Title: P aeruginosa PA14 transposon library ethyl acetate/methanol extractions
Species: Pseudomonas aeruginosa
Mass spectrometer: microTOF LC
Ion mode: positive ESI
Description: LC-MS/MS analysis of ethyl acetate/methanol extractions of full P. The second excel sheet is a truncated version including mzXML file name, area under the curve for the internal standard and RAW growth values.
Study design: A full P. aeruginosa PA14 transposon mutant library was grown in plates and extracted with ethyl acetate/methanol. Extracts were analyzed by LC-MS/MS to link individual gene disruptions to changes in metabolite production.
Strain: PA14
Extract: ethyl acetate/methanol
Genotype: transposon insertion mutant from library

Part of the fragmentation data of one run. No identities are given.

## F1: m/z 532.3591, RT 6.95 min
<pre>
mz=133.078 | h=2
mz=163.113 | h=2
mz=178.120 | h=2
mz=191.171 | h=3
mz=193.186 | h=3
mz=203.118 | h=3
mz=219.171 | h=3
mz=248.038 | h=3
mz=258.147 | h=4
mz=315.211 | h=3
mz=329.250 | h=5
mz=404.209 | h=3
mz=514.546 | h=2
mz=529.382 | h=1
mz=532.360 | h=100
</pre>

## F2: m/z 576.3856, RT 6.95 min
<pre>
mz=260.169 | h=9
mz=269.065 | h=10
mz=273.200 | h=16
mz=277.239 | h=11
mz=289.221 | h=10
mz=301.091 | h=15
mz=301.213 | h=10
mz=314.103 | h=10
mz=317.081 | h=10
mz=368.144 | h=9
mz=387.395 | h=9
mz=533.426 | h=9
mz=536.330 | h=10
mz=537.334 | h=8
mz=538.337 | h=7
mz=543.275 | h=9
mz=545.313 | h=8
mz=555.406 | h=11
mz=573.488 | h=7
mz=576.386 | h=100
</pre>

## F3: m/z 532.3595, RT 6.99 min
<pre>
mz=89.063 | h=3
mz=239.084 | h=3
mz=292.186 | h=4
mz=322.276 | h=3
mz=329.248 | h=3
mz=345.248 | h=4
mz=386.189 | h=3
mz=458.456 | h=4
mz=463.273 | h=2
mz=481.252 | h=5
mz=529.411 | h=4
mz=530.350 | h=3
mz=532.356 | h=100
</pre>

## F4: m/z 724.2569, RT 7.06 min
<pre>
mz=415.108 | h=4
mz=667.211 | h=3
mz=669.207 | h=2
mz=683.234 | h=28
mz=684.236 | h=8
mz=685.232 | h=13
mz=685.442 | h=100
mz=686.240 | h=3
mz=686.443 | h=32
</pre>

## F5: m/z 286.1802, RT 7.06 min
<pre>
mz=102.092 | h=15
mz=146.063 | h=18
mz=147.065 | h=17
mz=160.092 | h=11
mz=175.063 | h=100
mz=180.058 | h=10
mz=184.077 | h=27
mz=186.053 | h=77
mz=187.070 | h=10
mz=188.074 | h=26
mz=198.091 | h=21
mz=200.060 | h=19
mz=201.098 | h=10
mz=202.094 | h=34
mz=213.123 | h=14
mz=257.116 | h=9
mz=270.181 | h=11
</pre>

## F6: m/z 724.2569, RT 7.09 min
<pre>
mz=359.039 | h=2
mz=361.052 | h=3
mz=667.197 | h=4
mz=669.210 | h=2
mz=683.236 | h=26
mz=684.244 | h=5
mz=685.231 | h=15
mz=685.438 | h=100
mz=686.217 | h=3
mz=686.441 | h=34
mz=703.457 | h=3
</pre>

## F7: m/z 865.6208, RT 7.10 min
<pre>
mz=199.129 | h=6
mz=200.113 | h=4
mz=201.152 | h=6
mz=204.101 | h=9
mz=285.075 | h=4
mz=471.089 | h=3
mz=495.307 | h=4
mz=532.368 | h=3
mz=532.869 | h=14
mz=537.395 | h=4
mz=862.550 | h=3
mz=865.625 | h=100
</pre>

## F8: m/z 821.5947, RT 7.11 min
<pre>
mz=141.101 | h=6
mz=160.091 | h=6
mz=163.138 | h=7
mz=274.108 | h=5
mz=276.170 | h=6
mz=281.171 | h=6
mz=288.193 | h=6
mz=393.290 | h=5
mz=444.323 | h=5
mz=449.308 | h=4
mz=488.344 | h=30
mz=488.844 | h=8
mz=510.349 | h=8
mz=537.395 | h=5
mz=685.436 | h=19
mz=686.433 | h=6
mz=821.600 | h=100
</pre>

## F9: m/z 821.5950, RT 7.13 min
<pre>
mz=158.056 | h=5
mz=160.074 | h=6
mz=160.138 | h=7
mz=161.107 | h=13
mz=162.129 | h=5
mz=288.149 | h=5
mz=453.368 | h=3
mz=488.334 | h=6
mz=488.806 | h=6
mz=490.358 | h=4
mz=552.330 | h=5
mz=569.281 | h=4
mz=684.213 | h=4
mz=685.445 | h=4
mz=686.425 | h=7
mz=821.598 | h=100
</pre>

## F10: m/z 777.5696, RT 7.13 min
<pre>
mz=100.086 | h=4
mz=113.069 | h=5
mz=177.109 | h=4
mz=260.179 | h=5
mz=333.007 | h=6
mz=444.305 | h=15
mz=444.804 | h=9
mz=445.786 | h=4
mz=460.946 | h=4
mz=473.844 | h=6
mz=483.228 | h=3
mz=551.327 | h=4
mz=607.397 | h=6
mz=753.229 | h=3
mz=775.965 | h=4
mz=777.572 | h=100
</pre>

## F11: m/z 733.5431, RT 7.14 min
<pre>
mz=178.163 | h=3
mz=184.073 | h=4
mz=260.168 | h=4
mz=271.275 | h=3
mz=289.199 | h=4
mz=313.267 | h=3
mz=349.908 | h=3
mz=553.349 | h=3
mz=591.547 | h=6
mz=688.433 | h=4
mz=689.453 | h=5
mz=733.544 | h=100
</pre>

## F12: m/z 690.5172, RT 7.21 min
<pre>
mz=316.163 | h=5
mz=351.341 | h=4
mz=355.199 | h=5
mz=595.041 | h=4
mz=657.046 | h=3
mz=682.687 | h=3
mz=685.478 | h=2
mz=686.440 | h=59
mz=686.723 | h=4
mz=687.444 | h=100
mz=688.447 | h=42
mz=690.517 | h=50
</pre>

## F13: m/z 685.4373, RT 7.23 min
<pre>
mz=609.396 | h=1
mz=685.439 | h=100
</pre>

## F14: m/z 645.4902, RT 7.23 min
<pre>
mz=262.157 | h=3
mz=286.194 | h=3
mz=297.266 | h=4
mz=388.099 | h=3
mz=471.116 | h=3
mz=472.126 | h=3
mz=537.423 | h=3
mz=579.334 | h=3
mz=643.426 | h=4
mz=645.490 | h=100
</pre>

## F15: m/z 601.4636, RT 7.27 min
<pre>
mz=323.344 | h=7
mz=397.168 | h=9
mz=561.387 | h=7
mz=598.905 | h=12
mz=599.404 | h=7
mz=601.470 | h=100
</pre>

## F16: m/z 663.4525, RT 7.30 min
<pre>
mz=147.118 | h=7
mz=199.177 | h=2
mz=251.045 | h=5
mz=307.115 | h=3
mz=327.077 | h=10
mz=328.095 | h=3
mz=374.928 | h=2
mz=383.141 | h=34
mz=384.149 | h=7
mz=385.167 | h=3
mz=439.206 | h=65
mz=440.208 | h=20
mz=441.231 | h=2
mz=495.266 | h=100
mz=496.272 | h=23
mz=497.279 | h=6
mz=497.955 | h=2
mz=521.453 | h=2
mz=537.410 | h=2
mz=551.328 | h=62
mz=552.327 | h=10
mz=553.330 | h=3
mz=558.869 | h=3
mz=607.386 | h=17
mz=608.391 | h=10
mz=608.569 | h=2
mz=628.415 | h=2
mz=644.446 | h=2
mz=661.471 | h=4
</pre>

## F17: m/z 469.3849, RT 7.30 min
<pre>
mz=116.054 | h=5
mz=125.099 | h=5
mz=172.114 | h=48
mz=205.999 | h=5
mz=286.038 | h=10
mz=287.026 | h=4
mz=305.110 | h=5
mz=311.292 | h=12
mz=316.855 | h=4
mz=328.326 | h=5
mz=368.347 | h=19
mz=369.364 | h=4
mz=466.438 | h=5
mz=467.350 | h=4
mz=467.540 | h=4
mz=469.389 | h=100
</pre>

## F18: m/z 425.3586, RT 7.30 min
<pre>
mz=172.107 | h=4
mz=193.949 | h=3
mz=218.064 | h=5
mz=282.165 | h=5
mz=288.995 | h=3
mz=365.253 | h=3
mz=407.280 | h=4
mz=423.323 | h=15
mz=425.358 | h=100
</pre>

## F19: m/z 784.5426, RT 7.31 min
<pre>
mz=72.078 | h=4
mz=118.122 | h=5
mz=122.098 | h=100
mz=123.094 | h=11
mz=124.091 | h=18
mz=195.007 | h=3
mz=226.954 | h=4
mz=271.182 | h=3
mz=383.143 | h=4
mz=454.307 | h=4
mz=495.257 | h=3
mz=551.326 | h=9
mz=607.380 | h=4
mz=608.403 | h=3
mz=663.458 | h=4
mz=686.441 | h=3
mz=781.590 | h=5
</pre>

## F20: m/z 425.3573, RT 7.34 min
<pre>
mz=224.005 | h=5
mz=351.219 | h=5
mz=365.240 | h=5
mz=377.251 | h=5
mz=392.267 | h=11
mz=407.301 | h=17
mz=408.304 | h=7
mz=423.327 | h=100
mz=425.355 | h=16
</pre>

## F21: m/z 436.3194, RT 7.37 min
<pre>
mz=98.062 | h=5
mz=107.091 | h=9
mz=109.106 | h=4
mz=203.108 | h=4
mz=285.687 | h=5
mz=364.229 | h=4
mz=380.255 | h=24
mz=381.266 | h=8
mz=388.324 | h=4
mz=406.267 | h=5
mz=433.252 | h=4
mz=434.739 | h=5
mz=436.321 | h=100
</pre>

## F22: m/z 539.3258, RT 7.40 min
<pre>
mz=200.104 | h=4
mz=286.183 | h=5
mz=318.274 | h=4
mz=403.159 | h=3
mz=404.260 | h=6
mz=432.390 | h=5
mz=441.217 | h=15
mz=442.218 | h=16
mz=443.229 | h=6
mz=479.299 | h=4
mz=497.277 | h=100
mz=498.279 | h=51
mz=499.289 | h=6
mz=515.283 | h=9
mz=520.462 | h=5
mz=537.404 | h=11
</pre>

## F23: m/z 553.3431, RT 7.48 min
<pre>
mz=260.160 | h=8
mz=270.176 | h=5
mz=287.199 | h=8
mz=298.340 | h=8
mz=401.308 | h=9
mz=441.226 | h=20
mz=497.279 | h=100
mz=498.287 | h=23
mz=502.675 | h=5
mz=515.272 | h=10
mz=525.859 | h=5
mz=538.476 | h=7
mz=550.628 | h=57
mz=551.394 | h=4
mz=551.641 | h=35
</pre>

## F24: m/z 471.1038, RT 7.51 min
<pre>
mz=85.067 | h=9
mz=102.095 | h=7
mz=116.053 | h=24
mz=159.108 | h=8
mz=171.986 | h=5
mz=172.116 | h=100
mz=173.115 | h=10
mz=180.040 | h=8
mz=205.094 | h=5
mz=208.071 | h=5
mz=285.268 | h=6
mz=286.032 | h=7
mz=288.035 | h=5
mz=289.037 | h=5
mz=294.011 | h=7
mz=304.185 | h=5
mz=311.292 | h=23
mz=312.287 | h=6
mz=318.013 | h=5
mz=328.302 | h=6
mz=329.334 | h=15
mz=368.355 | h=40
mz=369.358 | h=8
mz=412.391 | h=7
mz=451.417 | h=5
mz=452.460 | h=7
mz=468.443 | h=20
mz=469.380 | h=21
mz=471.110 | h=22
</pre>

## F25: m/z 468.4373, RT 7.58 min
<pre>
mz=85.067 | h=9
mz=116.047 | h=7
mz=172.114 | h=33
mz=241.208 | h=7
mz=260.168 | h=7
mz=261.166 | h=10
mz=286.042 | h=6
mz=311.288 | h=17
mz=313.296 | h=6
mz=328.315 | h=21
mz=368.348 | h=100
mz=369.353 | h=11
mz=378.785 | h=6
mz=395.363 | h=6
mz=412.386 | h=8
mz=413.358 | h=10
mz=429.346 | h=9
mz=449.399 | h=7
mz=465.265 | h=7
mz=465.361 | h=7
mz=466.394 | h=5
</pre>

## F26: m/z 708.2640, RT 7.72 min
<pre>
mz=219.099 | h=2
mz=279.120 | h=2
mz=299.028 | h=6
mz=315.046 | h=2
mz=317.031 | h=7
mz=319.039 | h=3
mz=333.062 | h=7
mz=334.028 | h=3
mz=335.061 | h=4
mz=343.035 | h=3
mz=359.048 | h=2
mz=363.065 | h=2
mz=383.079 | h=8
mz=385.081 | h=3
mz=399.078 | h=4
mz=405.003 | h=2
mz=406.997 | h=4
mz=415.108 | h=4
mz=417.114 | h=4
mz=433.118 | h=9
mz=461.058 | h=2
mz=481.088 | h=3
mz=611.182 | h=3
mz=613.161 | h=3
mz=651.197 | h=9
mz=653.195 | h=8
mz=667.235 | h=100
mz=668.238 | h=32
mz=669.227 | h=41
mz=670.236 | h=10
mz=671.208 | h=4
mz=685.247 | h=6
mz=686.243 | h=2
mz=708.254 | h=3
</pre>

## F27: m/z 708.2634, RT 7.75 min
<pre>
mz=237.029 | h=8
mz=261.166 | h=12
mz=266.145 | h=9
mz=279.099 | h=15
mz=287.186 | h=14
mz=288.289 | h=8
mz=300.041 | h=8
mz=314.826 | h=10
mz=315.057 | h=8
mz=317.031 | h=16
mz=318.046 | h=9
mz=333.062 | h=10
mz=361.059 | h=10
mz=377.274 | h=8
mz=383.086 | h=15
mz=385.081 | h=21
mz=404.991 | h=12
mz=417.086 | h=13
mz=433.111 | h=12
mz=434.115 | h=11
mz=479.117 | h=9
mz=496.247 | h=12
mz=541.374 | h=21
mz=570.453 | h=10
mz=607.371 | h=10
mz=612.503 | h=10
mz=652.219 | h=11
mz=664.335 | h=9
mz=667.234 | h=100
mz=668.253 | h=45
mz=669.222 | h=38
mz=669.738 | h=14
mz=670.229 | h=18
mz=685.297 | h=9
mz=705.483 | h=15
mz=706.494 | h=9
</pre>

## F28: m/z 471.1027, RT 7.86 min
<pre>
mz=71.080 | h=11
mz=92.949 | h=7
mz=115.913 | h=9
mz=116.050 | h=13
mz=158.971 | h=9
mz=162.056 | h=16
mz=172.115 | h=100
mz=173.119 | h=30
mz=174.103 | h=13
mz=188.117 | h=12
mz=198.098 | h=11
mz=198.188 | h=9
mz=208.076 | h=14
mz=268.021 | h=14
mz=286.033 | h=7
mz=309.041 | h=10
mz=311.295 | h=58
mz=312.302 | h=11
mz=328.324 | h=15
mz=354.347 | h=8
mz=368.356 | h=78
mz=368.740 | h=6
mz=369.363 | h=14
mz=370.350 | h=10
mz=374.989 | h=13
mz=468.439 | h=42
mz=469.399 | h=21
mz=471.104 | h=16
</pre>

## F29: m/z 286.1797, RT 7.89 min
<pre>
mz=120.040 | h=6
mz=128.046 | h=6
mz=133.057 | h=3
mz=134.058 | h=3
mz=140.050 | h=3
mz=142.071 | h=3
mz=146.057 | h=12
mz=147.068 | h=11
mz=158.057 | h=8
mz=159.068 | h=5
mz=162.053 | h=4
mz=172.082 | h=5
mz=174.053 | h=5
mz=175.061 | h=35
mz=176.074 | h=5
mz=182.090 | h=3
mz=184.077 | h=15
mz=186.058 | h=40
mz=187.061 | h=7
mz=188.071 | h=16
mz=189.071 | h=3
mz=199.053 | h=5
mz=201.083 | h=7
mz=202.089 | h=4
mz=210.090 | h=4
mz=212.109 | h=3
mz=214.091 | h=4
mz=226.109 | h=7
mz=230.153 | h=4
mz=242.181 | h=3
mz=268.199 | h=3
mz=284.139 | h=4
mz=284.333 | h=3
mz=286.182 | h=100
</pre>

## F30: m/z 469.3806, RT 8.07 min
<pre>
mz=102.090 | h=7
mz=124.116 | h=5
mz=172.109 | h=29
mz=173.120 | h=5
mz=259.100 | h=7
mz=286.042 | h=5
mz=287.174 | h=7
mz=288.175 | h=4
mz=311.295 | h=41
mz=312.298 | h=9
mz=328.315 | h=11
mz=368.355 | h=100
mz=369.350 | h=14
mz=374.370 | h=5
mz=421.354 | h=7
mz=466.422 | h=4
mz=466.559 | h=5
mz=469.378 | h=30
</pre>

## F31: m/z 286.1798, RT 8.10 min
<pre>
mz=130.073 | h=17
mz=131.079 | h=14
mz=138.133 | h=11
mz=146.062 | h=20
mz=147.068 | h=14
mz=158.057 | h=12
mz=159.066 | h=25
mz=162.056 | h=38
mz=172.073 | h=11
mz=173.078 | h=9
mz=174.044 | h=8
mz=175.060 | h=100
mz=176.072 | h=10
mz=182.098 | h=10
mz=184.073 | h=10
mz=185.080 | h=8
mz=186.053 | h=88
mz=187.060 | h=10
mz=188.072 | h=37
mz=189.079 | h=12
mz=198.089 | h=16
mz=200.069 | h=59
mz=201.078 | h=17
mz=202.093 | h=15
mz=203.088 | h=8
</pre>

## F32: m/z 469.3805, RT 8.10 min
<pre>
mz=95.087 | h=8
mz=116.058 | h=10
mz=123.118 | h=18
mz=172.115 | h=60
mz=173.112 | h=18
mz=191.101 | h=12
mz=197.973 | h=11
mz=268.021 | h=9
mz=287.174 | h=11
mz=311.292 | h=72
mz=312.297 | h=18
mz=319.265 | h=11
mz=328.317 | h=24
mz=368.355 | h=100
mz=369.356 | h=35
mz=467.331 | h=5
mz=467.434 | h=12
</pre>

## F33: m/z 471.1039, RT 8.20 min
<pre>
mz=128.147 | h=7
mz=172.114 | h=58
mz=174.103 | h=8
mz=197.982 | h=7
mz=225.046 | h=14
mz=252.049 | h=7
mz=267.270 | h=10
mz=286.043 | h=9
mz=287.047 | h=7
mz=287.173 | h=19
mz=288.037 | h=9
mz=311.299 | h=100
mz=312.294 | h=21
mz=313.302 | h=8
mz=328.325 | h=39
mz=329.331 | h=13
mz=354.347 | h=9
mz=358.173 | h=8
mz=367.717 | h=7
mz=368.353 | h=72
mz=369.351 | h=18
mz=371.356 | h=13
mz=376.311 | h=7
mz=412.376 | h=8
mz=451.417 | h=8
mz=453.410 | h=9
mz=468.443 | h=14
mz=469.358 | h=14
</pre>

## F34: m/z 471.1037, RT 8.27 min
<pre>
mz=116.058 | h=10
mz=128.147 | h=6
mz=158.963 | h=6
mz=172.116 | h=60
mz=173.116 | h=4
mz=208.071 | h=6
mz=249.254 | h=5
mz=269.033 | h=5
mz=286.037 | h=5
mz=287.176 | h=6
mz=288.036 | h=6
mz=288.181 | h=5
mz=311.292 | h=22
mz=312.295 | h=10
mz=328.313 | h=9
mz=368.242 | h=4
mz=368.354 | h=100
mz=369.347 | h=8
mz=412.388 | h=4
mz=451.389 | h=6
mz=467.318 | h=4
mz=468.439 | h=23
mz=469.412 | h=2
mz=471.097 | h=7
</pre>

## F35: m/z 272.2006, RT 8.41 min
<pre>
mz=159.064 | h=16
mz=160.065 | h=6
mz=172.079 | h=8
mz=173.078 | h=5
mz=175.070 | h=5
mz=176.075 | h=5
mz=184.076 | h=26
mz=186.052 | h=7
mz=188.063 | h=8
mz=200.100 | h=7
mz=204.099 | h=6
mz=250.108 | h=6
mz=270.188 | h=14
mz=272.199 | h=100
</pre>
